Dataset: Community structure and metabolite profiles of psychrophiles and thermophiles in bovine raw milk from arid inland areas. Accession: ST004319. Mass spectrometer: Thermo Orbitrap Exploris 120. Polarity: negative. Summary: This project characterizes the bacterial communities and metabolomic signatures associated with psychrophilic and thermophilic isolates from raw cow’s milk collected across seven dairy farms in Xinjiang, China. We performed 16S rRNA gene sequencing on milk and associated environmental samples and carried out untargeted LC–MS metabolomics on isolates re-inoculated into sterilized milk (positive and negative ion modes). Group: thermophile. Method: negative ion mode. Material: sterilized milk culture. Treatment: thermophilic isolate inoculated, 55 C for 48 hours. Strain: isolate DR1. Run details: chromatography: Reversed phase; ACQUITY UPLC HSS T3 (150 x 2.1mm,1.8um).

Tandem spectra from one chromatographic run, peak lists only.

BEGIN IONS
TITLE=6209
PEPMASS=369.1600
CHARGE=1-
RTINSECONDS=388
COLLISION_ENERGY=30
211.2837 33
223.0307 36
266.4802 34
323.3342 100
END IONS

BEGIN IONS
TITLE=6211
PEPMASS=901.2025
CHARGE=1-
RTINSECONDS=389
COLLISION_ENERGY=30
435.0616 14
455.0695 28
475.0742 41
495.0823 47
515.0895 63
535.0949 73
555.1019 93
556.1060 15
575.1088 100
576.1143 14
595.1158 96
615.1215 87
635.1294 60
655.1333 44
675.1407 64
695.1498 42
734.5252 13
864.5857 17
END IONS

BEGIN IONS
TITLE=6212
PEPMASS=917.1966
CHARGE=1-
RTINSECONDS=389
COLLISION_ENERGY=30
116.9289 100
160.1146 21
351.8297 21
398.3876 19
470.4449 20
628.8954 21
END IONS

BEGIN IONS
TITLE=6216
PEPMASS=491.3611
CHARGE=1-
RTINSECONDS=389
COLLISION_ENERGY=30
433.2648 100
434.2666 13
491.3595 3
END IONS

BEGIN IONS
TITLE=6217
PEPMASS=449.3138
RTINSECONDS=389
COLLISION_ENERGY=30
196.1059 32
269.0323 42
271.0343 100
430.2377 33
END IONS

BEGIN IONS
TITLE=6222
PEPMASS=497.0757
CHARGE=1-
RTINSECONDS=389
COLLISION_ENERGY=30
91.9678 16
150.1694 15
179.1087 14
361.0442 17
461.0988 100
END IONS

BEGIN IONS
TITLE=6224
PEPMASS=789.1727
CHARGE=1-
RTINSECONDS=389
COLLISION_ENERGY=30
116.9292 83
152.9966 46
196.8953 32
255.2344 85
281.2493 100
283.2639 43
284.2673 45
431.1962 36
561.7653 26
END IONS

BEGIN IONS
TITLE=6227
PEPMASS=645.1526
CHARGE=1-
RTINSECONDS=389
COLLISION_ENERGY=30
81.9141 28
96.8548 27
139.8586 26
168.8439 29
392.3840 30
399.0876 59
456.3198 37
474.2030 31
479.1110 45
512.1695 51
513.1729 68
627.5256 100
END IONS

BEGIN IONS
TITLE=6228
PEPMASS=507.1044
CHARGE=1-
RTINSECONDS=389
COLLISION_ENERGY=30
162.8086 3
238.8042 3
251.1015 3
253.2188 3
270.1623 2
329.0035 5
347.0110 3
461.0993 100
462.1004 14
END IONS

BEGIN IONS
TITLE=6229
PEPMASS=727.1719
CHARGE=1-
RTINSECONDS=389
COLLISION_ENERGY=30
78.9595 19
89.0248 8
152.9964 43
259.9852 8
277.2182 12
279.2336 58
281.2511 19
311.2971 100
381.0702 10
421.0838 11
441.0914 16
501.1129 11
514.5503 9
521.1133 11
680.6302 12
END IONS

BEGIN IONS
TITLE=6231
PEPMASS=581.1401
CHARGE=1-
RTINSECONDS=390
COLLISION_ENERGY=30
96.9601 15
100.9618 18
116.9293 89
152.9967 58
201.1252 14
255.2328 68
279.2336 80
281.2490 19
295.0561 16
315.0625 14
355.0763 58
375.0838 39
415.0997 18
473.2185 16
509.1904 51
534.1396 32
535.1390 100
545.1711 51
END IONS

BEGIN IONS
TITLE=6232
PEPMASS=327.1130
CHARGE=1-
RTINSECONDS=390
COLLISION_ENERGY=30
72.2247 23
75.9284 24
87.7993 22
107.5655 22
124.6561 25
154.3158 25
156.4287 21
166.5783 23
295.2303 100
END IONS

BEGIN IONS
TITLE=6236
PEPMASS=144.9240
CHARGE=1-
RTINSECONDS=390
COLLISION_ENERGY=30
100.9340 100
101.9344 2
END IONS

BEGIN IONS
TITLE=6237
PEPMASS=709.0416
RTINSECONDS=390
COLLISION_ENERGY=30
112.9865 28
242.2240 35
255.2351 30
274.8824 58
383.0714 45
388.9685 76
389.9691 54
396.7007 32
403.0753 61
423.0818 62
443.0899 100
463.1006 96
483.1020 68
503.1096 44
523.1171 75
541.2549 64
583.2973 36
663.4982 38
END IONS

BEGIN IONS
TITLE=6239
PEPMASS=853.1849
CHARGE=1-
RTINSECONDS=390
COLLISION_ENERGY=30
116.9287 19
144.9711 12
178.8845 18
196.8953 30
283.2656 38
303.2334 100
332.8266 14
353.3412 13
548.1125 13
563.3199 14
END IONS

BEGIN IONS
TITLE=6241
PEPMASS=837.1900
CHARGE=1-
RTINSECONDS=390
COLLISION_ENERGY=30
116.9292 13
283.2642 16
411.0646 14
431.0701 22
451.0754 36
471.0831 56
491.0894 78
511.0964 93
531.1024 97
551.1093 100
552.1121 17
571.1160 82
572.1199 11
591.1228 45
611.1287 46
631.1367 54
651.1354 27
786.6573 13
END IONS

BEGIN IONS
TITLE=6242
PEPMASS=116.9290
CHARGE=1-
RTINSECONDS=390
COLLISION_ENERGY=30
99.9262 3
116.9291 100
END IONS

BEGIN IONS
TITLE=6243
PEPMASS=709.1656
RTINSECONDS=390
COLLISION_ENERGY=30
114.0903 33
192.9953 39
363.0602 52
383.0701 61
388.9691 90
389.9722 42
403.0783 43
423.0824 68
443.0911 92
463.1008 75
483.1028 64
523.1161 100
541.2499 66
583.3029 48
END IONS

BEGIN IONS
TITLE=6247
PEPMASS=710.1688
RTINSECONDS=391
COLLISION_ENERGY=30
116.9293 65
191.8092 59
424.3647 62
443.0914 91
541.2576 77
542.2642 62
583.3070 100
END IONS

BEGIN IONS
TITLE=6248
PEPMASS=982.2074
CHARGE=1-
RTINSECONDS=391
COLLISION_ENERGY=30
127.7509 9
137.1431 9
199.7252 10
255.2336 100
277.2185 39
404.5773 9
END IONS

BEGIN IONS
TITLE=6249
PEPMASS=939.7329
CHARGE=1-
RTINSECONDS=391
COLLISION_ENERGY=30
144.0349 87
162.4433 97
730.2335 91
893.6450 100
END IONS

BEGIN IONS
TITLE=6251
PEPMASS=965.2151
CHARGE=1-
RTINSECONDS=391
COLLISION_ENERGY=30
479.0688 26
499.0757 33
519.0828 44
539.0891 55
559.0956 65
579.1027 83
599.1085 99
600.1125 14
619.1153 100
639.1221 95
640.1254 13
659.1291 83
660.1365 13
679.1343 65
699.1412 42
719.1472 48
739.1544 47
759.1573 18
END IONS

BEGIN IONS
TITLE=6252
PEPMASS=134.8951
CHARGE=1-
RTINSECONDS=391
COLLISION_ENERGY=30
134.0475 1
134.8688 3
134.8952 100
134.9219 1
134.9399 1
END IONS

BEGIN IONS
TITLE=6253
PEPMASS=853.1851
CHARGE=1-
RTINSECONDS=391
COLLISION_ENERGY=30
116.9295 15
178.8847 17
196.8944 60
283.2662 62
303.2336 100
415.0530 13
441.0569 19
442.6689 12
463.0576 14
481.0699 12
501.0789 14
503.3884 12
527.0902 26
547.0966 21
567.1051 22
607.1226 18
647.1384 18
730.3479 13
END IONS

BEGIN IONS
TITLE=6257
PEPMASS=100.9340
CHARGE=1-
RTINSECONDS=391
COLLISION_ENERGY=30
59.0140 1
73.0299 2
100.9340 100
END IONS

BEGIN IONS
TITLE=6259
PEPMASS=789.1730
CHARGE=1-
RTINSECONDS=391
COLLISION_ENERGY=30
116.9289 70
127.8647 24
255.2342 100
277.2181 50
281.2497 93
385.0647 28
445.0897 38
465.0969 31
485.1016 33
565.1255 34
585.1321 35
628.7170 26
641.0084 25
END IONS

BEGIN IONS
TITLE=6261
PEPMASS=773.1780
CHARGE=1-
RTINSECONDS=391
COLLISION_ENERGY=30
116.9291 12
168.0434 9
196.8958 23
281.2495 100
282.2528 10
283.2650 34
284.2680 6
309.2805 10
427.0770 9
447.0835 13
467.0907 13
487.0966 17
507.1034 18
527.1106 14
547.1173 7
567.1230 14
587.1303 9
641.0054 10
END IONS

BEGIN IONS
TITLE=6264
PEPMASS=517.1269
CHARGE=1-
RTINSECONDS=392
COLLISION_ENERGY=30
94.9085 36
155.8229 37
383.1233 56
384.1233 100
385.1203 66
470.2237 51
END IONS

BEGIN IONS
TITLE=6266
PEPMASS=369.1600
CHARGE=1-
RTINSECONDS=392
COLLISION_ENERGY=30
75.8882 8
98.9479 8
166.1436 9
191.0570 9
209.0678 16
223.0289 26
323.1560 26
323.3337 100
324.1571 19
324.3383 31
END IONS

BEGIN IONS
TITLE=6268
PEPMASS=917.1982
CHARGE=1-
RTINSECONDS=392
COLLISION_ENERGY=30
103.0404 34
116.9295 100
222.2003 28
236.7298 26
288.0955 30
551.0942 39
571.0958 47
592.1073 48
611.1078 36
612.1176 53
631.1177 36
651.1057 35
671.1302 40
END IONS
